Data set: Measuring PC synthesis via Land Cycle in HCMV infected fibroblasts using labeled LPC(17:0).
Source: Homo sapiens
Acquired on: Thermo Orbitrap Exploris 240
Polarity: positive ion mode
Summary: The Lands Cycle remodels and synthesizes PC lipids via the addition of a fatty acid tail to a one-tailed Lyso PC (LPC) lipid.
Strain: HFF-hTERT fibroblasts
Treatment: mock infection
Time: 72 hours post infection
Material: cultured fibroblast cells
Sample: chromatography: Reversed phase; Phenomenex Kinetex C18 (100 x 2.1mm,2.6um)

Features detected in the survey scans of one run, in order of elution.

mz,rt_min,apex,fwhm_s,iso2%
656.6348,9.04,2.8e5,5,-
775.7677,9.04,1.2e5,5,-
710.6656,9.04,1.1e5,6,-
605.5504,9.05,4.1e5,6,-
668.6551,9.05,9.2e4,4,-
661.5166,9.05,7.0e4,4,-
808.6189,9.05,6.5e4,7,-
696.6273,9.06,1.5e5,5,-
786.6371,9.06,1.3e5,8,-
654.6169,9.06,6.7e4,4,-
675.5536,9.08,6.3e5,6,12
668.5828,9.08,6.2e4,11,-
632.6344,9.09,4.0e5,5,11
740.6766,9.09,3.1e5,7,18
509.4564,9.09,1.5e5,5,-
792.6709,9.09,8.7e4,16,-
733.7545,9.09,8.5e4,4,-
778.7654,9.09,6.5e4,3,-
690.6036,9.09,6.3e4,8,-
753.6789,9.09,5.1e4,6,-
772.2740,9.10,4.1e5,4,51
672.6268,9.10,3.2e5,4,-
751.7656,9.10,2.9e5,4,-
288.9220,9.10,1.4e5,56,-
777.7630,9.10,7.5e4,5,-
787.6397,9.10,7.1e4,7,-
752.6766,9.10,5.8e4,8,-
822.6746,9.10,5.7e4,14,-
618.6185,9.11,5.7e5,4,8
636.6291,9.11,5.7e5,4,9
896.7103,9.11,3.9e5,14,19
658.6110,9.11,3.4e5,4,-
737.7498,9.11,2.2e5,4,-
840.7289,9.11,1.7e5,4,-
862.7112,9.11,1.6e5,4,-
676.6409,9.11,5.4e4,3,-
685.4358,9.11,5.2e4,18,-
708.6292,9.12,8.6e4,6,-
607.5666,9.12,7.7e4,5,-
812.6527,9.13,1.2e5,7,-
834.6342,9.14,5.5e4,5,-
631.5656,9.15,5.5e4,8,-
662.6448,9.16,3.7e5,5,12
644.6342,9.16,3.2e5,4,10
671.5611,9.16,1.3e5,8,-
763.7662,9.16,1.2e5,4,-
750.6972,9.16,1.1e5,8,-
678.6036,9.16,7.2e4,4,-
946.7260,9.16,5.8e4,13,-
684.6304,9.19,3.6e5,6,14
666.6032,9.19,1.8e5,9,-
689.5846,9.19,8.5e4,4,-
548.5401,9.19,5.8e4,4,-
593.5504,9.20,5.0e5,4,8
633.5431,9.20,3.8e5,4,11
712.6816,9.20,3.4e5,4,17
843.7315,9.20,2.5e5,8,19
628.5870,9.20,2.4e5,4,12
649.5922,9.20,1.8e5,4,-
698.6657,9.21,8.5e4,4,-
768.7242,9.21,7.9e4,5,-
631.6139,9.22,1.5e5,5,-
885.7139,9.22,6.6e4,12,-
732.7346,9.22,6.5e4,4,-
858.6931,9.22,6.4e4,16,-
488.3007,9.22,6.4e4,57,-
676.6604,9.23,7.7e4,4,-
972.7411,9.23,5.1e4,14,-
852.6457,9.24,1.7e5,5,21
874.6256,9.24,7.4e4,5,-
830.6637,9.25,4.2e5,5,16
652.5877,9.25,1.7e5,4,-
884.7104,9.25,1.0e5,12,-
736.6816,9.25,6.7e4,6,-
804.6843,9.26,6.8e4,13,-
638.6437,9.26,6.2e4,4,-
856.6792,9.27,1.7e5,6,-
855.7033,9.27,5.5e4,13,-
878.6615,9.29,7.7e4,6,-
441.2977,9.32,8.2e4,63,-
740.6145,9.33,1.3e5,4,-
688.6006,9.33,1.1e5,4,-
854.6994,9.33,1.0e5,20,-
664.6602,9.33,5.3e4,3,-
737.7498,9.34,5.5e5,4,13
676.6408,9.34,2.7e5,4,-
614.6233,9.34,1.9e5,4,-
776.7656,9.34,1.6e5,4,-
694.6821,9.34,1.3e5,4,-
723.7340,9.34,1.2e5,4,-
831.7028,9.34,1.1e5,12,-
763.7468,9.34,1.1e5,3,-
1322.2637,9.34,8.2e4,3,-
846.6943,9.34,8.0e4,11,-
791.7789,9.34,6.1e4,3,-
694.6525,9.34,6.0e4,3,-
697.6268,9.34,5.9e4,4,-
716.6338,9.34,5.4e4,4,-
704.5185,9.34,5.2e4,22,-
679.4307,9.35,3.1e5,4,-
